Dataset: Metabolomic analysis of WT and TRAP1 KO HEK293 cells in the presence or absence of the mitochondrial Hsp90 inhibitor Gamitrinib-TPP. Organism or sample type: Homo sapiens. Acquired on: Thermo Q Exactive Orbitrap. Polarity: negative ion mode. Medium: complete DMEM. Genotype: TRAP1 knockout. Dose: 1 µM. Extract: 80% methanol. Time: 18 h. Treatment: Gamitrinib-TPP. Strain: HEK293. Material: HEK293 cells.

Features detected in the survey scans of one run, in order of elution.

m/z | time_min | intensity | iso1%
240.485 | 15.14 | 2.7e4 | -
96.973 | 15.14 | 2.3e4 | -
371.975 | 15.16 | 1.9e5 | -
450.948 | 15.16 | 1.9e5 | 20
449.952 | 15.16 | 4.7e4 | -
194.027 | 15.16 | 4.1e4 | -
167.046 | 15.16 | 2.7e4 | -
119.039 | 15.16 | 2.7e4 | -
528.925 | 15.16 | 2.5e4 | -
213.002 | 15.19 | 7.1e4 | -
155.009 | 15.19 | 3.0e4 | -
273.023 | 15.19 | 2.5e4 | -
310.979 | 15.21 | 7.3e4 | -
332.961 | 15.21 | 3.3e4 | -
298.877 | 15.21 | 2.4e4 | -
293.997 | 15.23 | 1.5e5 | 20
191.032 | 15.23 | 1.3e5 | -
111.031 | 15.23 | 3.3e4 | -
161.036 | 15.23 | 2.8e4 | -
85.030 | 15.25 | 1.6e5 | -
191.005 | 15.25 | 6.0e4 | -
191.000 | 15.25 | 2.8e4 | -
179.976 | 15.25 | 2.7e4 | -
131.083 | 15.27 | 2.1e5 | -
100.986 | 15.27 | 3.9e4 | -
380.869 | 15.27 | 2.5e4 | -
191.088 | 15.30 | 6.5e4 | -
458.948 | 15.30 | 3.9e4 | -
171.030 | 15.30 | 3.7e4 | -
274.906 | 15.32 | 3.4e4 | -
480.828 | 15.32 | 3.3e4 | -
122.033 | 15.32 | 3.3e4 | -
304.061 | 15.34 | 5.5e4 | -
158.989 | 15.34 | 3.3e4 | -
480.930 | 15.34 | 3.3e4 | -
99.028 | 15.34 | 2.3e4 | -
262.057 | 15.36 | 5.3e4 | -
190.952 | 15.36 | 4.8e4 | -
191.091 | 15.36 | 4.8e4 | -
157.014 | 15.36 | 2.5e4 | -
358.055 | 15.38 | 5.7e4 | -
155.009 | 15.38 | 3.4e4 | -
119.039 | 15.38 | 2.8e4 | -
358.899 | 15.38 | 2.4e4 | -
175.025 | 15.41 | 1.3e5 | -
96.973 | 15.41 | 2.4e4 | -
167.046 | 15.41 | 2.4e4 | -
260.976 | 15.43 | 2.7e5 | -
360.971 | 15.43 | 9.8e4 | -
334.928 | 15.43 | 4.0e4 | -
283.029 | 15.45 | 2.8e4 | -
205.036 | 15.47 | 7.3e4 | -
174.938 | 15.47 | 3.0e4 | -
410.878 | 15.47 | 3.0e4 | -
369.000 | 15.49 | 5.3e4 | -
95.980 | 15.51 | 2.8e4 | -
312.823 | 15.54 | 2.7e4 | -
156.013 | 15.54 | 2.6e4 | -
340.931 | 15.54 | 2.5e4 | -
78.959 | 15.56 | 2.5e5 | -
141.023 | 15.56 | 3.2e4 | -
320.914 | 15.58 | 4.8e4 | -
358.870 | 15.58 | 3.9e4 | -
260.892 | 15.58 | 2.5e4 | -
118.041 | 15.58 | 2.4e4 | -
155.035 | 15.58 | 2.3e4 | -
276.950 | 15.60 | 3.7e4 | -
149.061 | 15.60 | 3.2e4 | -
440.872 | 15.60 | 3.1e4 | -
339.200 | 15.60 | 2.6e4 | -
444.070 | 15.60 | 2.4e4 | -
286.068 | 15.62 | 1.1e5 | -
154.975 | 15.62 | 6.7e4 | -
186.934 | 15.62 | 3.6e4 | -
372.883 | 15.62 | 2.4e4 | -
134.025 | 15.62 | 2.3e4 | -
402.056 | 15.65 | 7.7e4 | -
232.953 | 15.65 | 2.8e4 | -
90.010 | 15.65 | 2.4e4 | -
191.028 | 15.67 | 7.5e4 | -
427.889 | 15.67 | 3.5e4 | -
152.047 | 15.67 | 3.0e4 | -
145.062 | 15.69 | 8.2e4 | -
256.950 | 15.69 | 6.1e4 | -
372.857 | 15.69 | 5.2e4 | -
253.924 | 15.71 | 2.4e5 | -
154.966 | 15.71 | 1.9e5 | -
408.879 | 15.71 | 1.8e5 | 24
254.921 | 15.71 | 1.7e5 | -
270.935 | 15.71 | 1.5e5 | -
390.869 | 15.71 | 1.4e5 | -
216.981 | 15.71 | 8.6e4 | -
98.967 | 15.71 | 5.6e4 | -
486.856 | 15.71 | 3.9e4 | -
504.867 | 15.71 | 3.8e4 | -
221.060 | 15.71 | 3.3e4 | -
139.999 | 15.71 | 2.6e4 | -
161.036 | 15.71 | 2.5e4 | -
156.925 | 15.71 | 2.5e4 | -
71.014 | 15.71 | 2.4e4 | -
